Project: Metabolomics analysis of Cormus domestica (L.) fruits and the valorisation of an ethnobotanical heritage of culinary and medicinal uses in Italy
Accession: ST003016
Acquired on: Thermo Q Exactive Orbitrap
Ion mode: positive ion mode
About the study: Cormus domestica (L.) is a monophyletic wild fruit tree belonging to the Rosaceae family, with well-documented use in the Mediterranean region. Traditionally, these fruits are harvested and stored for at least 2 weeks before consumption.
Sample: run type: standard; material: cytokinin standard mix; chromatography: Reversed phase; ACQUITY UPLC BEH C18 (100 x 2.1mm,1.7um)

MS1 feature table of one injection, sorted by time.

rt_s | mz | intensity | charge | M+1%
698 | 437.3597 | 6.5e5 | - | -
698 | 171.0737 | 4.8e5 | - | -
698 | 395.2767 | 2.7e5 | - | -
698 | 142.0837 | 3.4e5 | - | -
698 | 124.9722 | 3.3e5 | - | -
698 | 116.9718 | 2.9e5 | - | -
699 | 517.3702 | 3.0e5 | - | -
699 | 135.9924 | 2.7e5 | - | -
699 | 289.1773 | 2.7e5 | - | -
699 | 199.0575 | 3.1e5 | - | -
699 | 141.9584 | 1.0e6 | - | -
699 | 481.4012 | 3.8e5 | - | -
699 | 334.9145 | 2.8e5 | - | -
700 | 394.4042 | 6.6e5 | - | -
700 | 645.5424 | 3.8e5 | - | -
700 | 349.2345 | 3.7e5 | - | -
700 | 416.3855 | 4.6e5 | - | -
700 | 104.0705 | 3.1e5 | - | -
700 | 136.9694 | 3.1e5 | - | -
701 | 379.2451 | 3.2e5 | - | -
701 | 101.0031 | 2.7e5 | - | -
701 | 239.0887 | 4.5e5 | - | -
701 | 247.0120 | 2.7e5 | - | -
701 | 159.0157 | 3.7e5 | - | -
701 | 133.0397 | 3.0e5 | - | -
701 | 315.8867 | 3.0e5 | - | -
701 | 139.0633 | 2.9e5 | - | -
701 | 187.1328 | 2.7e5 | - | -
702 | 128.9887 | 3.1e5 | - | -
702 | 141.9584 | 9.5e5 | - | -
702 | 337.1983 | 2.8e5 | - | -
702 | 149.9717 | 2.9e5 | - | -
702 | 510.8334 | 3.3e5 | - | -
702 | 430.2431 | 2.8e5 | - | -
702 | 367.2452 | 2.8e5 | - | -
703 | 145.0494 | 7.6e5 | - | -
703 | 409.3284 | 7.2e5 | - | -
703 | 196.0137 | 2.7e5 | - | -
703 | 469.3285 | 1.5e6 | 1 | 31
703 | 241.1044 | 3.8e5 | - | -
704 | 74.0973 | 3.9e5 | - | -
704 | 128.0703 | 3.8e5 | - | -
704 | 297.2401 | 3.3e5 | - | -
704 | 517.3702 | 2.7e5 | - | -
704 | 337.2709 | 3.1e5 | - | -
704 | 116.9900 | 5.7e5 | - | -
704 | 186.0452 | 4.5e5 | - | -
705 | 615.1391 | 2.0e6 | 1 | 51
705 | 654.2099 | 9.0e5 | 1 | 56
705 | 638.2151 | 7.6e5 | - | -
705 | 639.2157 | 5.4e5 | - | -
705 | 306.8944 | 2.8e5 | - | -
705 | 299.1464 | 3.5e5 | - | -
705 | 365.1054 | 2.8e5 | - | -
705 | 287.1325 | 3.6e5 | - | -
705 | 262.9923 | 3.1e5 | - | -
705 | 203.0425 | 3.0e5 | - | -
705 | 149.9718 | 2.9e5 | - | -
705 | 215.0886 | 2.8e5 | - | -
706 | 477.3912 | 6.5e5 | - | -
706 | 393.2095 | 3.2e5 | - | -
706 | 125.0959 | 2.7e5 | - | -
706 | 149.0230 | 1.5e6 | - | -
706 | 907.7709 | 2.8e5 | - | -
706 | 165.0882 | 3.7e5 | - | -
706 | 162.0300 | 3.5e5 | - | -
706 | 184.9768 | 3.4e5 | - | -
706 | 120.0195 | 2.9e5 | - | -
707 | 652.8252 | 3.1e5 | - | -
707 | 228.9556 | 3.3e5 | - | -
707 | 286.9588 | 2.8e5 | - | -
707 | 631.5742 | 1.3e6 | 1 | 52
707 | 659.5214 | 8.0e5 | 1 | 45
707 | 149.0184 | 7.5e5 | - | -
707 | 449.3953 | 5.5e5 | - | -
707 | 231.0838 | 3.7e5 | - | -
708 | 116.9902 | 5.3e5 | - | -
708 | 599.4278 | 4.2e5 | - | -
708 | 430.2429 | 2.9e5 | - | -
708 | 157.0018 | 2.7e5 | - | -
708 | 141.9584 | 8.5e5 | - | -
708 | 691.5477 | 6.6e5 | 1 | 39
708 | 89.9608 | 3.2e5 | - | -
708 | 196.0137 | 3.0e5 | - | -
708 | 125.1072 | 2.8e5 | - | -
708 | 338.1664 | 2.8e5 | - | -
708 | 167.9878 | 2.8e5 | - | -
708 | 334.9145 | 2.7e5 | - | -
708 | 206.0714 | 3.4e5 | - | -
708 | 150.9686 | 3.1e5 | - | -
708 | 622.8415 | 3.0e5 | - | -
708 | 85.0759 | 2.9e5 | - | -
709 | 211.1299 | 3.5e5 | - | -
709 | 227.0886 | 3.1e5 | - | -
709 | 575.4120 | 2.8e5 | - | -
709 | 476.9063 | 3.1e5 | - | -
710 | 689.5317 | 4.4e5 | - | -
710 | 225.1457 | 3.5e5 | - | -
710 | 136.9694 | 3.2e5 | - | -
710 | 367.2452 | 3.1e5 | - | -
710 | 379.2451 | 2.9e5 | - | -
710 | 631.4903 | 3.8e5 | - | -
710 | 155.1540 | 3.4e5 | - | -
711 | 135.0025 | 5.4e5 | - | -
711 | 155.0008 | 3.3e5 | - | -
711 | 167.0676 | 3.0e5 | - | -
711 | 328.8997 | 2.9e5 | - | -
711 | 128.9887 | 2.8e5 | - | -
711 | 135.9925 | 2.8e5 | - | -
711 | 150.9688 | 2.8e5 | - | -
712 | 116.9899 | 5.1e5 | - | -
712 | 832.8207 | 3.6e5 | - | -
712 | 203.0600 | 3.1e5 | - | -
712 | 297.0493 | 2.9e5 | - | -
712 | 215.0522 | 2.8e5 | - | -
712 | 243.2873 | 2.7e5 | - | -
712 | 132.1017 | 2.7e5 | - | -
712 | 657.5060 | 1.4e6 | 1 | 45
712 | 141.0909 | 3.9e5 | - | -
712 | 174.9828 | 3.2e5 | - | -
712 | 100.0755 | 2.9e5 | - | -
712 | 389.3971 | 2.7e5 | - | -
713 | 311.1827 | 3.5e5 | - | -
713 | 517.3705 | 3.1e5 | - | -
713 | 123.0552 | 2.7e5 | - | -
713 | 141.9585 | 8.1e5 | - | -
713 | 97.0283 | 3.4e5 | - | -
713 | 121.0526 | 3.1e5 | - | -
713 | 128.0701 | 2.9e5 | - | -
713 | 152.0083 | 2.7e5 | - | -
713 | 216.9994 | 3.4e5 | - | -
713 | 135.9997 | 3.1e5 | - | -
713 | 147.0502 | 2.8e5 | - | -
714 | 159.0157 | 3.7e5 | - | -
714 | 310.8670 | 3.1e5 | - | -
714 | 286.9589 | 2.7e5 | - | -
714 | 172.9877 | 7.6e5 | - | -
714 | 116.9902 | 4.9e5 | - | -
714 | 249.1094 | 3.2e5 | - | -
714 | 288.9896 | 3.0e5 | - | -
714 | 430.2435 | 2.7e5 | - | -
714 | 285.1671 | 4.4e5 | - | -
714 | 315.1777 | 3.9e5 | - | -
714 | 138.0665 | 3.3e5 | - | -
714 | 444.8430 | 2.8e5 | - | -
714 | 476.9061 | 2.8e5 | - | -
715 | 622.8416 | 3.7e5 | - | -
715 | 202.9458 | 2.7e5 | - | -
715 | 128.0703 | 3.7e5 | - | -
715 | 179.0674 | 3.3e5 | - | -
715 | 218.9196 | 3.1e5 | - | -
715 | 285.1307 | 3.3e5 | - | -
715 | 289.1772 | 3.2e5 | - | -
715 | 237.0737 | 2.9e5 | - | -
715 | 175.0576 | 2.7e5 | - | -
715 | 145.0494 | 7.1e5 | - | -
716 | 157.0018 | 3.1e5 | - | -
716 | 523.6001 | 3.0e5 | - | -
716 | 130.9651 | 3.0e5 | - | -
716 | 281.1358 | 3.7e5 | - | -
716 | 94.0650 | 2.8e5 | - | -
717 | 298.1996 | 3.4e5 | - | -
717 | 431.9170 | 3.0e5 | - | -
717 | 150.9687 | 2.9e5 | - | -
717 | 689.1580 | 1.3e6 | 1 | 62
717 | 712.2342 | 9.2e5 | 1 | 62
717 | 728.2278 | 5.3e5 | 1 | 70
717 | 418.4018 | 4.7e5 | - | -
717 | 212.9352 | 3.4e5 | - | -
717 | 334.9146 | 3.1e5 | - | -
717 | 311.1828 | 2.9e5 | - | -
717 | 155.0676 | 2.8e5 | - | -
717 | 145.0493 | 5.9e5 | - | -
717 | 381.2610 | 3.9e5 | - | -
717 | 168.9473 | 3.6e5 | - | -
717 | 195.0176 | 3.4e5 | - | -
717 | 104.0704 | 3.2e5 | - | -
717 | 249.1094 | 3.0e5 | - | -
718 | 149.0230 | 1.5e6 | - | -
718 | 396.4196 | 8.4e5 | - | -
718 | 142.0837 | 3.4e5 | - | -
719 | 267.1200 | 4.3e5 | - | -
719 | 199.0575 | 2.8e5 | - | -
719 | 440.8693 | 2.7e5 | - | -
719 | 128.9887 | 3.8e5 | - | -
719 | 124.9722 | 3.3e5 | - | -
719 | 381.2973 | 3.1e5 | - | -
719 | 907.7719 | 3.6e5 | - | -
719 | 158.0867 | 3.3e5 | - | -
719 | 172.0942 | 3.3e5 | - | -
719 | 365.1055 | 3.1e5 | - | -
719 | 518.8472 | 3.1e5 | - | -
719 | 184.9768 | 2.9e5 | - | -
719 | 104.1068 | 2.8e5 | - | -
719 | 257.1357 | 2.8e5 | - | -
719 | 326.9029 | 2.7e5 | - | -
720 | 317.1147 | 5.1e5 | - | -
720 | 453.3700 | 4.9e5 | - | -
720 | 183.0262 | 3.2e5 | - | -
720 | 125.0959 | 2.8e5 | - | -
